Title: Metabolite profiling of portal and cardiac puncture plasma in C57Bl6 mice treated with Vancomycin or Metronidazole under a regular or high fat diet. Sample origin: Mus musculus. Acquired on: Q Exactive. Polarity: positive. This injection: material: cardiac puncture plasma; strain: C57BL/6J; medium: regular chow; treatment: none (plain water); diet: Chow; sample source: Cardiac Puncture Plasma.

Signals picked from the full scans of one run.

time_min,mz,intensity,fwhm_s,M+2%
5.79,80.024,8.8e5,2,-
5.79,516.191,8.4e5,5,-
5.80,346.308,1.7e6,4,-
5.80,286.308,2.4e5,3,-
5.81,173.091,1.1e6,3,-
5.81,517.194,2.7e5,5,-
5.81,228.267,1.9e6,4,-
5.81,136.042,4.8e5,2,-
5.81,593.438,2.8e5,3,-
5.81,155.081,2.6e5,5,-
5.81,214.252,2.4e5,4,-
5.81,270.314,1.9e5,3,-
5.82,342.370,9.7e5,5,4
5.82,173.091,1.0e6,2,-
5.82,340.391,6.8e5,3,-
5.83,593.940,1.9e5,3,-
5.83,259.200,1.8e5,6,-
5.83,372.241,2.9e5,3,-
5.84,388.251,1.3e6,5,3
5.84,136.042,7.1e5,3,6
5.84,79.022,7.1e5,1,-
5.84,79.023,2.8e5,1,-
5.84,358.225,2.6e5,3,-
5.85,166.071,2.3e6,3,-
5.86,139.049,1.8e6,4,-
5.86,272.256,6.7e5,3,-
5.86,188.053,2.5e5,3,-
5.86,603.289,2.3e5,3,-
5.87,258.277,6.6e5,3,-
5.87,472.272,5.7e5,7,-
5.88,312.360,7.6e5,3,-
5.88,244.077,7.6e5,5,-
5.88,203.051,4.7e5,6,-
5.88,242.283,2.8e5,4,-
5.88,211.043,1.8e5,7,-
5.88,186.221,7.6e5,4,-
5.88,300.287,2.7e5,3,-
5.88,328.318,2.2e5,3,-
5.89,200.236,1.4e6,4,-
5.90,169.075,3.5e5,3,-
5.90,318.277,4.0e5,5,-
5.91,245.184,7.0e5,6,-
5.91,83.060,4.8e5,6,-
5.91,277.087,2.6e5,5,-
5.91,430.386,2.1e5,3,-
5.91,314.339,1.8e5,7,-
5.91,348.323,6.8e5,5,-
5.92,226.142,4.0e5,6,-
5.92,246.093,2.3e5,4,-
5.93,570.116,1.2e6,3,13
5.93,323.194,3.2e5,3,-
5.93,200.091,1.8e5,7,-
5.94,230.246,1.2e6,3,-
5.94,284.329,6.7e5,3,-
5.94,792.546,1.7e5,3,-
5.95,216.031,1.2e6,5,-
5.95,81.017,1.5e6,3,-
5.95,615.450,2.3e5,4,-
5.95,459.199,4.2e5,3,-
5.95,331.037,4.1e5,4,-
5.96,231.169,1.6e6,5,-
5.97,278.246,4.5e5,3,-
5.98,146.979,1.4e6,21,-
5.98,339.204,5.4e5,3,-
5.98,172.205,2.8e5,3,-
5.98,156.032,5.3e5,5,-
5.99,80.024,6.7e5,2,-
5.99,314.303,2.6e5,3,-
5.99,144.981,2.1e6,22,-
5.99,182.984,1.0e6,14,-
5.99,83.060,5.9e5,14,-
5.99,150.054,2.7e5,4,-
5.99,218.047,1.5e6,4,5
5.99,509.157,4.7e5,3,-
5.99,87.055,2.5e5,28,-
6.00,141.958,3.9e5,14,-
6.00,320.292,2.1e5,4,-
6.01,81.017,1.4e6,6,-
6.01,245.094,4.4e5,5,-
6.01,184.985,2.1e5,28,-
6.02,282.046,2.1e5,3,-
6.02,130.060,5.2e5,7,-
6.03,158.026,9.6e5,24,-
6.03,182.189,4.2e5,3,-
6.03,630.165,2.1e5,3,-
6.03,353.219,1.7e6,3,-
6.03,171.148,5.0e5,71,-
6.04,163.132,6.6e5,72,-
6.04,202.215,6.1e5,3,-
6.04,463.812,2.8e5,3,-
6.04,465.811,8.8e5,3,-
6.04,467.808,8.7e5,3,36
6.04,186.221,5.3e5,4,-
6.04,195.148,2.2e5,3,-
6.04,139.020,2.2e5,3,-
6.04,391.072,2.1e5,3,-
6.04,410.067,1.8e5,3,-
6.04,744.547,1.8e5,2,-
6.05,434.154,4.6e5,3,-
6.05,354.223,4.1e5,3,-
6.05,131.164,4.1e5,4,-
6.05,773.154,4.3e5,3,22
6.05,425.037,4.1e5,4,-
6.05,306.240,2.3e5,3,-
6.06,409.063,9.3e5,3,-
6.06,131.155,5.0e5,4,-
6.06,157.169,2.0e5,2,-
6.07,231.115,7.5e5,65,-
6.07,302.212,1.2e6,3,6
6.07,295.285,6.4e5,1,-
6.07,135.101,2.3e5,69,-
6.08,198.184,5.0e5,70,-
6.08,228.267,1.1e6,3,-
6.08,420.175,4.7e5,3,-
6.08,637.463,3.0e5,3,-
6.08,140.070,1.8e5,3,-
6.09,250.078,1.2e6,5,-
6.09,183.091,1.8e5,3,-
6.09,128.070,1.8e5,8,-
6.10,432.277,1.2e6,5,-
6.10,173.077,2.8e5,6,-
6.11,300.197,1.3e6,3,5
6.11,430.227,6.4e5,3,-
6.11,217.117,2.1e5,2,-
6.11,433.281,2.5e5,5,-
6.12,228.096,2.3e6,3,-
6.12,203.051,6.5e5,1,-
6.12,199.062,5.8e5,2,-
6.12,202.052,5.6e5,4,-
6.12,300.287,4.4e5,3,-
6.12,206.080,3.9e5,4,-
6.12,628.323,3.6e5,3,9
6.12,274.089,2.5e5,3,-
6.12,132.076,2.3e5,2,-
6.12,364.118,2.2e5,2,-
6.12,114.066,2.1e5,2,-
6.12,116.106,1.8e5,33,-
6.12,180.086,1.8e5,2,-
6.13,477.167,2.8e5,3,-
6.14,173.106,6.0e5,3,-
6.14,102.127,6.7e5,22,-
6.14,201.112,6.2e5,3,-
6.14,338.084,5.3e5,7,-
6.14,124.086,5.3e5,27,-
6.14,101.070,5.2e5,18,-
6.14,136.075,3.1e5,4,-
6.14,258.107,2.0e5,4,-
6.14,111.091,1.7e5,6,-
6.15,245.088,4.3e5,3,-
6.15,292.225,2.2e5,4,-
6.15,289.038,1.9e5,3,-
6.16,516.298,1.0e6,6,-
6.16,263.070,1.7e5,3,-
6.17,104.061,3.3e5,1,-
6.17,187.143,2.9e5,2,-
6.17,517.302,2.7e5,5,-
6.17,195.115,2.0e5,3,-
6.17,280.073,7.5e5,3,-
6.17,124.075,3.5e5,3,-
6.17,152.053,2.1e5,3,-
6.18,132.047,2.3e5,3,-
6.18,86.059,9.9e5,3,-
6.18,277.087,9.8e5,3,-
6.18,659.476,2.4e5,2,-
6.18,144.174,2.0e5,2,-
6.18,183.111,2.0e5,1,-
6.19,232.062,1.7e6,3,-
6.19,365.102,1.0e6,2,-
6.19,343.121,9.9e5,3,-
6.19,274.181,6.5e5,2,-
6.19,474.202,5.4e5,2,-
6.19,255.078,2.1e6,3,-
6.19,253.116,8.3e5,2,-
6.19,354.135,6.5e5,3,-
6.20,189.122,6.9e5,2,-
6.20,353.097,4.7e5,2,-
6.20,217.103,4.3e5,1,-
6.20,369.381,9.2e5,2,-
6.20,78.045,8.7e5,2,-
6.21,77.037,1.3e6,2,-
6.21,91.053,4.3e5,2,-
6.22,144.080,1.6e6,1,-
6.22,123.060,1.3e6,3,-
6.23,118.064,2.1e6,2,-
6.23,78.045,1.7e6,2,-
6.23,208.042,1.6e6,3,-
6.23,160.095,1.5e6,4,-
6.24,77.037,1.7e6,1,-
6.24,246.071,1.1e6,4,-
6.24,107.048,9.1e5,4,-
6.24,102.045,7.6e5,3,-
6.24,188.021,7.6e5,3,-
6.24,640.390,1.7e6,1,-
6.24,160.154,6.8e5,4,-
6.24,105.064,2.3e6,1,-
6.24,230.043,2.1e6,3,-
6.24,120.056,6.1e5,3,-
6.25,160.097,7.5e5,2,-
6.26,640.385,1.3e6,2,-
6.26,581.084,1.2e6,2,-
6.26,408.418,5.7e5,2,-
6.27,332.060,1.4e6,2,-
6.27,204.091,7.4e5,2,-
6.28,127.020,2.2e6,3,-
6.28,127.018,1.3e6,3,-
6.28,158.026,1.2e6,19,-
6.28,773.069,8.6e5,3,-
6.28,216.084,8.2e5,20,-
6.28,273.016,7.1e5,3,-
6.28,198.184,6.4e5,19,-
6.28,112.050,3.6e5,3,-
6.29,398.030,1.7e6,5,-
6.29,523.045,1.1e6,4,-
6.29,354.135,5.3e5,2,-
6.29,466.326,4.5e5,2,-
6.29,751.087,4.5e5,2,-
6.29,271.272,4.0e5,1,-
6.29,309.178,5.2e5,2,-
6.29,83.060,4.8e5,18,-
6.29,153.109,4.7e5,3,-
6.29,149.999,4.6e5,4,-
6.30,108.011,2.2e6,4,-
6.30,143.048,7.6e5,2,-
6.30,333.124,5.3e5,2,-
6.30,221.090,3.5e5,1,-
6.31,278.209,2.6e5,2,-
6.31,211.062,2.0e5,2,-
6.31,80.024,5.2e5,12,-
6.31,240.179,2.7e5,5,-
6.31,681.488,1.8e5,2,-
6.32,319.109,5.7e5,3,-
6.32,464.310,5.0e5,2,-
6.32,278.122,4.6e5,2,-
6.32,129.020,2.3e5,2,-
6.32,189.029,2.1e5,2,-
6.32,331.120,2.0e5,3,-
6.32,100.075,1.9e5,19,-
6.32,100.111,1.9e5,4,-
6.32,126.017,1.0e6,1,-
6.32,286.272,6.4e5,3,-
6.32,124.086,5.1e5,18,-
6.32,122.096,3.9e5,17,-
6.32,139.122,2.3e5,5,-
6.32,230.063,1.8e5,3,-
6.32,146.979,6.1e5,8,-
6.32,341.080,2.7e5,2,-
6.32,149.006,1.9e5,4,-
6.33,195.122,1.0e6,18,-
6.33,205.047,7.1e5,4,-
6.33,141.065,2.5e5,3,-
6.33,300.199,2.4e5,16,-
6.33,87.055,2.2e5,8,-
6.33,256.174,1.9e5,6,-
6.33,115.122,1.8e5,1,-
6.33,169.985,9.5e5,3,-
6.33,239.147,4.4e5,18,-
6.33,166.085,1.8e5,4,-
6.34,81.017,1.1e6,20,-
6.34,257.094,4.2e5,3,-
6.34,132.101,4.0e5,4,-
6.34,451.087,2.5e5,3,-
6.34,199.041,2.4e5,4,-
6.34,457.310,2.3e5,3,-
6.34,80.020,1.8e5,5,-
6.34,173.164,7.3e5,3,-
6.34,143.081,1.9e5,2,-
6.34,142.158,1.8e5,4,-
6.35,438.295,9.1e5,2,-
6.35,151.096,6.7e5,17,-
6.35,130.060,1.9e5,4,-
6.35,349.047,1.9e5,2,-
6.35,90.976,1.8e5,3,-
6.35,143.153,1.8e5,5,-
6.36,327.065,2.1e6,4,-
6.36,476.303,1.2e6,4,4
6.36,423.268,8.2e5,3,-
6.36,220.107,3.2e5,3,-
6.36,365.102,1.9e5,8,-
6.37,548.272,4.0e5,3,-
6.37,182.984,4.0e5,17,-
6.37,349.119,2.1e5,4,-
6.37,255.078,2.6e5,2,-
6.37,481.259,1.8e5,3,-
6.38,160.075,1.4e6,3,-
6.38,140.999,3.5e5,7,-
6.39,221.090,2.5e5,3,-
6.39,560.323,1.3e6,5,5
6.39,103.053,2.5e5,2,-
6.40,203.052,8.7e5,6,-
6.40,504.305,8.5e5,3,-
6.40,177.101,6.5e5,3,-
6.40,104.061,6.2e5,8,-
6.40,565.279,4.4e5,5,-
6.40,167.015,3.1e5,4,-
6.40,175.086,2.3e5,3,-
6.40,126.065,2.0e5,2,-
6.40,191.080,1.8e5,6,-
6.40,296.093,1.8e5,3,-
6.40,425.078,2.1e6,4,9
6.40,121.064,1.3e6,3,-
6.40,626.122,6.5e5,3,18
6.40,220.062,2.1e5,3,-
6.41,77.038,1.8e5,3,-
6.41,138.090,6.5e5,3,-
6.41,524.272,2.8e5,3,-
6.41,607.140,2.3e5,3,-
6.41,704.003,1.9e5,2,-
6.41,496.373,1.7e5,1,-
6.41,258.191,2.4e5,2,-
6.41,316.209,2.1e5,3,-
6.41,141.958,2.0e5,9,-
6.41,128.081,1.8e5,3,-
6.42,140.999,3.2e5,18,-
6.42,217.103,3.0e5,8,-
6.42,193.096,1.3e6,3,-
6.42,308.192,1.8e5,3,-
6.43,244.225,3.5e5,3,-
6.43,468.305,2.7e5,3,-
6.43,103.053,2.1e5,2,-
6.43,205.096,8.4e5,3,-
6.43,447.060,1.9e5,4,-
6.44,246.015,9.3e5,6,-
6.44,272.231,2.2e5,2,-
6.44,126.021,1.6e6,3,-
6.44,204.039,5.3e5,2,-
6.45,264.050,5.7e5,2,-
6.45,277.174,2.9e5,3,-
6.45,500.272,8.6e5,5,-
6.45,315.135,7.2e5,3,-
6.45,285.288,2.1e5,3,-
6.45,116.106,2.0e5,17,-
6.45,220.135,1.9e5,3,-
6.46,443.294,1.5e6,3,-
6.46,476.272,1.0e6,3,-
6.46,385.376,4.0e5,3,-
6.46,441.279,3.6e5,3,-
6.47,786.459,1.8e5,2,-
6.47,468.342,1.9e5,3,-
6.48,231.115,8.5e5,21,-
6.48,762.459,6.6e5,2,-
6.48,77.293,2.7e5,3,-
6.48,120.080,1.3e6,4,-
6.48,639.331,5.7e5,3,-
6.48,617.349,4.6e5,2,-
6.49,409.288,1.8e6,5,-
6.49,353.142,8.2e5,4,-
6.49,90.275,2.1e5,3,-
6.49,373.123,3.2e5,4,-
6.49,264.194,2.7e5,3,-
6.50,449.281,1.8e6,5,-
6.50,272.206,7.8e5,5,-
6.50,163.132,6.5e5,20,-
6.50,410.292,4.3e5,4,-
6.50,452.274,2.2e5,4,-
6.50,218.047,2.0e5,5,-
6.50,156.137,5.3e5,4,-
6.50,128.106,4.4e5,5,-
6.50,430.308,4.3e5,6,-
6.51,214.154,5.8e5,4,-
6.51,114.065,9.9e5,1,-
6.52,102.127,1.2e6,15,-
6.52,100.111,7.9e5,4,-
6.52,106.823,3.2e5,6,-
6.52,396.179,2.6e5,5,-
6.52,156.101,4.8e5,5,-
6.52,146.153,3.6e5,3,-
6.52,123.091,1.9e5,11,-
6.53,204.038,2.6e5,8,-
6.53,171.185,2.3e5,10,-
6.53,204.040,2.2e5,6,-
6.53,217.103,2.0e5,5,-
6.54,101.070,8.4e5,8,-
6.54,394.182,7.5e5,6,-
6.54,399.305,7.1e5,3,-
6.54,90.976,4.7e5,8,-
6.54,173.077,3.8e5,5,-
6.54,136.047,1.7e6,1,-
6.55,115.069,2.5e6,1,-
6.55,357.345,2.2e5,3,-
6.55,240.179,2.1e5,4,-
6.56,200.073,8.6e5,3,-
6.56,101.070,7.3e5,3,-
6.56,201.068,3.3e5,3,-
6.56,158.153,2.1e5,5,-
6.56,173.070,1.3e6,1,-
6.57,160.132,5.5e5,3,-
6.57,249.105,1.9e6,2,-
6.57,790.602,8.5e5,3,-
6.57,289.045,8.2e5,3,44
6.57,86.071,5.2e5,3,-
6.57,245.184,2.4e5,3,-
6.57,467.240,1.9e5,2,-
6.57,276.099,1.9e5,3,-
6.58,790.566,2.6e6,3,-
6.58,489.222,3.2e5,3,-
6.58,354.182,1.1e6,3,-
6.58,115.062,1.0e6,2,-
6.58,520.330,8.6e5,4,-
6.58,376.164,2.6e5,3,-
6.59,286.128,2.9e5,3,-
